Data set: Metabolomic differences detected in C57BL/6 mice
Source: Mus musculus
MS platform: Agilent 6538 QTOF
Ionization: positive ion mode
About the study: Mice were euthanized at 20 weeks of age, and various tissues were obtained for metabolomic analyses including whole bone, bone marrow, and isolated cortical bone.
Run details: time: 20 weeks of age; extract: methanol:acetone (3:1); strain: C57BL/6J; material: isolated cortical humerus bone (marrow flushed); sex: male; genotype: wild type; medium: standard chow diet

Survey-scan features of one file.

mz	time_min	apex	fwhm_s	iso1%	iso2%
846.102	2.75	8.1e3	11	35	-
605.267	2.75	6.1e3	19	34	-
1022.618	2.75	6.0e3	31	-	-
551.820	2.75	5.1e3	18	-	-
1004.119	2.75	4.3e3	10	46	-
483.002	2.75	3.9e3	10	-	-
305.300	2.75	3.2e3	30	-	-
1136.162	2.75	3.1e3	14	-	-
862.073	2.75	2.4e3	15	-	-
469.048	2.75	1.7e3	34	-	-
729.373	2.75	1.7e3	11	-	-
1268.196	2.75	1.6e3	11	-	-
376.039	2.77	1.0e4	12	-	-
934.178	2.77	9.8e3	12	40	14
956.161	2.77	8.3e3	12	39	-
978.140	2.77	6.1e3	12	41	-
751.078	2.77	5.0e3	7	-	-
773.063	2.77	5.0e3	10	-	-
692.076	2.77	4.3e3	11	-	-
423.999	2.77	3.9e3	12	-	-
534.057	2.77	3.7e3	11	-	-
1035.628	2.77	3.1e3	33	58	-
931.079	2.77	3.0e3	10	-	-
1063.118	2.77	2.5e3	10	-	-
1041.139	2.77	2.3e3	10	-	-
402.020	2.77	1.9e3	12	-	-
669.401	2.77	1.5e3	8	-	-
666.103	2.80	7.0e3	14	-	-
512.082	2.80	6.6e3	10	-	-
320.133	2.80	4.2e3	19	-	-
572.017	2.80	3.4e3	8	-	-
295.063	2.80	3.0e3	22	-	-
641.014	2.80	2.9e3	8	-	-
562.855	2.80	2.9e3	11	-	-
973.618	2.80	2.0e3	16	-	-
1019.155	2.80	1.8e3	8	-	-
767.051	2.80	1.8e3	5	-	-
789.032	2.80	1.6e3	7	-	-
704.058	2.82	5.9e3	12	-	-
413.997	2.82	4.1e3	10	57	-
639.237	2.82	4.0e3	7	-	-
907.313	2.82	3.4e3	7	-	-
625.219	2.82	3.1e3	15	-	-
682.076	2.82	2.8e3	12	-	-
392.013	2.82	2.5e3	8	-	-
972.133	2.82	2.4e3	12	-	-
1139.261	2.84	4.6e3	15	55	-
560.292	2.84	4.5e3	5	-	-
377.139	2.84	4.1e3	14	-	-
465.057	2.84	4.1e3	11	-	-
1065.640	2.84	3.7e3	30	59	-
893.296	2.84	3.2e3	10	-	-
335.159	2.84	3.1e3	14	-	-
865.177	2.84	3.0e3	8	-	-
1161.241	2.84	3.0e3	16	55	-
526.833	2.84	3.0e3	25	-	-
660.094	2.84	2.9e3	11	-	-
109.048	2.84	2.9e3	29	-	-
635.058	2.84	2.7e3	7	-	-
994.117	2.84	2.4e3	12	-	-
177.107	2.84	2.4e3	10	-	-
950.153	2.84	2.3e3	8	-	-
985.171	2.84	1.6e3	12	-	-
401.128	2.84	1.5e3	14	-	-
871.183	2.86	7.5e3	18	40	-
487.038	2.86	6.7e3	20	-	-
538.277	2.86	6.7e3	10	58	-
1037.586	2.86	6.0e3	15	59	36
599.259	2.86	5.0e3	12	-	-
909.140	2.86	5.0e3	15	45	-
341.357	2.86	4.2e3	37	-	-
777.101	2.86	4.1e3	22	39	-
950.543	2.86	2.4e3	10	-	-
472.429	2.86	1.8e3	25	-	-
1067.159	2.86	1.7e3	16	-	-
1005.201	2.86	1.6e3	8	-	-
548.337	2.86	1.4e3	8	-	-
519.823	2.89	1.2e4	14	94	-
1021.617	2.89	1.1e4	31	-	-
366.330	2.89	5.3e3	34	-	-
528.310	2.89	4.8e3	5	-	-
894.170	2.89	4.5e3	22	-	-
486.264	2.89	4.5e3	11	-	-
368.343	2.89	4.3e3	41	-	-
527.815	2.89	4.0e3	14	-	-
198.121	2.89	3.3e3	14	-	-
1023.620	2.89	2.7e3	30	-	-
540.846	2.89	2.1e3	10	-	-
1051.605	2.89	1.8e3	7	-	-
1007.157	2.89	1.5e3	8	-	-
459.010	2.91	3.3e3	8	-	-
399.124	2.91	3.0e3	14	-	-
168.951	2.91	2.6e3	8	-	-
543.146	2.91	2.5e3	12	-	-
548.842	2.91	2.1e3	26	-	-
995.162	2.91	2.0e3	5	-	-
447.062	2.91	1.8e3	11	-	-
897.100	2.91	1.8e3	11	-	-
1077.159	2.91	1.8e3	5	-	-
475.799	2.91	1.7e3	7	-	-
